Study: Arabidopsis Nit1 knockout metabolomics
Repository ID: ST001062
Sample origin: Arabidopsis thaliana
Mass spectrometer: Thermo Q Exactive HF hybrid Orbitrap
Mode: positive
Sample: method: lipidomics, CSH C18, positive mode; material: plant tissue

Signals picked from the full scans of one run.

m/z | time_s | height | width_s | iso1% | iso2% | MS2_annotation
784.587 | 310 | 5.6e8 | 3 | 49 | 13 |
196.143 | 310 | 6.0e6 | 3 | 13 | - |
960.663 | 311 | 5.4e7 | 3 | 56 | 19 |
742.540 | 312 | 7.1e7 | 3 | 46 | 12 | PE 36:3, C41H76NO8P [M+H]+
965.619 | 312 | 2.0e7 | 3 | 56 | 21 |
822.610 | 312 | 6.2e6 | 4 | 57 | 17 |
814.561 | 312 | 5.7e6 | 3 | 40 | 14 |
445.368 | 312 | 6.3e6 | 3 | 31 | 6 | C29H49O3+
149.024 | 312 | 2.1e7 | 8 | - | - | C8H5O3+
430.381 | 314 | 3.0e7 | 3 | 29 | 5 |
429.373 | 314 | 1.6e7 | 3 | - | - | C29H49O2+
919.559 | 314 | 1.1e7 | 5 | 66 | 22 |
907.524 | 315 | 4.1e8 | 4 | 75 | 41 |
577.520 | 315 | 1.8e7 | 4 | 42 | 10 | C37H69O4+
766.561 | 315 | 1.5e7 | 4 | 45 | - | PG 34:1, C40H77O10P [M+NH4]+
885.555 | 315 | 8.4e6 | 4 | 65 | - |
906.517 | 316 | 8.3e6 | 4 | - | - |
772.586 | 317 | 4.9e7 | 4 | 47 | 13 | C43H82NO8P [M+H]+
929.505 | 318 | 7.6e6 | 3 | 80 | 38 |
397.384 | 318 | 1.3e7 | 3 | 35 | 5 |
768.556 | 318 | 2.1e7 | 3 | 47 | 12 |
784.550 | 318 | 1.2e7 | 3 | 46 | 15 |
716.524 | 318 | 7.4e6 | 3 | 43 | 10 | PE 34:2, C39H74NO8P [M+H]+
392.779 | 318 | 6.9e6 | 3 | 48 | - |
742.540 | 319 | 1.5e8 | 2 | 46 | 12 | PE 36:3, C41H76NO8P [M+H]+
798.602 | 319 | 2.6e7 | 3 | 47 | 13 | C45H85NO8P+
889.513 | 319 | 8.1e6 | 3 | 79 | 42 |
606.510 | 319 | 7.8e6 | 4 | 44 | 9 | DG 34:4, C37H64O5 [M+NH4]+
764.522 | 319 | 6.6e6 | 3 | 43 | 11 | C41H76NO8P [M+Na]+
734.571 | 320 | 1.6e7 | 4 | 43 | 11 |
789.550 | 320 | 8.6e6 | 3 | 43 | 13 |
784.592 | 320 | 7.5e6 | 4 | 49 | - |
915.603 | 322 | 3.0e7 | 3 | 54 | 17 |
910.648 | 322 | 1.7e7 | 3 | 56 | 17 |
391.285 | 322 | 8.1e6 | 34 | 27 | 3 |
149.024 | 323 | 2.7e7 | 13 | - | - | C8H5O3+
740.548 | 323 | 9.5e6 | 3 | 47 | - |
611.556 | 323 | 6.2e6 | 7 | 47 | - |
522.598 | 324 | 1.0e7 | 4 | 38 | 8 | C36H76N+
632.526 | 325 | 1.3e8 | 3 | 44 | 10 | DG 36:5, C39H66O5 [M+NH4]+
637.481 | 325 | 1.9e7 | 3 | 41 | - | C39H66O5 [M+Na]+
660.558 | 325 | 7.2e6 | 3 | 46 | 10 |
784.549 | 325 | 7.2e6 | 3 | 47 | 12 | C43H79NO9P+
782.568 | 325 | 6.5e6 | 5 | 54 | - |
760.587 | 327 | 4.5e8 | 3 | 47 | 12 | C42H82NO8P [M+H]+
936.663 | 327 | 4.3e7 | 3 | 54 | 18 |
579.536 | 327 | 3.6e7 | 3 | 40 | 9 | C37H71O4+
768.576 | 327 | 2.2e7 | 4 | 50 | 12 | PG 34:0, C40H79O10P [M+NH4]+
339.290 | 327 | 8.0e6 | 3 | 20 | 2 | C21H39O3+
730.540 | 327 | 7.1e6 | 3 | 49 | 16 | PE 35:2, C40H76NO8P [M+H]+
751.550 | 327 | 6.9e6 | 4 | 46 | 12 |
772.594 | 327 | 1.4e8 | 3 | 47 | 13 |
313.274 | 327 | 1.2e7 | 3 | 21 | - | C19H37O3+
575.504 | 327 | 7.9e6 | 3 | 48 | - | C37H67O4+
942.622 | 327 | 5.5e6 | 5 | 35 | - |
337.274 | 327 | 5.3e6 | 3 | 17 | - | C21H37O3+
777.550 | 328 | 3.5e7 | 4 | 47 | 13 |
941.619 | 328 | 1.0e7 | 5 | - | - |
798.610 | 331 | 9.1e6 | 3 | 47 | - |
494.567 | 332 | 6.2e7 | 3 | 38 | 7 | C34H72N+
907.524 | 332 | 3.6e7 | 3 | 74 | 39 |
803.566 | 332 | 9.0e6 | 3 | 47 | 16 |
740.548 | 334 | 4.3e7 | 3 | 50 | 13 | C45H74NO7+
905.581 | 334 | 5.8e6 | 3 | 60 | 20 |
786.603 | 336 | 4.7e8 | 3 | 50 | 13 | C44H85NO8P+
808.584 | 336 | 1.8e7 | 5 | 52 | 12 |
816.576 | 336 | 7.4e6 | 3 | 56 | 13 | PS 38:2, C44H82NO10P [M+H]+
718.540 | 336 | 1.6e7 | 3 | 41 | 12 | PE 34:1, C39H76NO8P [M+H]+
962.679 | 336 | 1.0e7 | 3 | 58 | 18 |
812.618 | 337 | 2.0e7 | 4 | 50 | 14 | C46H87NO8P+
967.634 | 337 | 7.7e6 | 3 | 53 | 18 |
149.024 | 339 | 2.2e7 | 4 | - | - | C8H5O3+
803.566 | 340 | 1.8e7 | 4 | 49 | 14 |
798.611 | 340 | 9.3e6 | 4 | 53 | 13 |
149.024 | 340 | 2.5e7 | 2 | - | - | C8H5O3+
891.529 | 343 | 1.3e7 | 4 | 77 | 37 |
749.625 | 344 | 1.2e7 | 4 | 57 | 17 | C53H81O2+
784.662 | 345 | 2.3e7 | 4 | 59 | 17 |
547.347 | 345 | 8.1e6 | 3 | 48 | 15 |
774.603 | 345 | 7.1e6 | 3 | 52 | 15 |
744.556 | 346 | 5.9e7 | 3 | 44 | 11 |
766.537 | 346 | 6.2e6 | 4 | 44 | 14 |
537.537 | 346 | 6.4e6 | 4 | 37 | 7 |
812.619 | 347 | 6.8e6 | 4 | 53 | - | C46H87NO8P+
149.024 | 348 | 2.7e7 | 7 | 9 | 1 | C8H5O3+
280.163 | 348 | 7.0e6 | 61 | - | - |
842.592 | 348 | 5.6e6 | 4 | 57 | 13 | PS 40:3, C46H84NO10P [M+H]+
608.526 | 351 | 1.2e8 | 3 | 42 | 9 |
613.481 | 351 | 4.0e7 | 3 | 42 | 10 |
591.499 | 351 | 5.7e6 | 3 | 40 | 9 |
634.542 | 352 | 6.1e7 | 3 | 42 | 16 |
639.497 | 352 | 1.9e7 | 2 | 40 | 10 |
784.662 | 352 | 5.5e6 | 3 | 56 | - |
663.455 | 354 | 2.6e8 | 3 | 46 | 11 |
680.482 | 354 | 1.2e8 | 3 | 46 | 11 |
750.560 | 354 | 6.9e7 | 3 | 54 | 14 |
708.514 | 354 | 3.0e7 | 5 | 53 | 15 |
764.575 | 354 | 2.7e7 | 3 | 55 | 16 |
552.536 | 354 | 1.5e7 | 3 | 40 | 8 | Cer 35:1;O2, C35H69NO3 [M+H]+
778.591 | 354 | 6.7e6 | 3 | 53 | 15 |
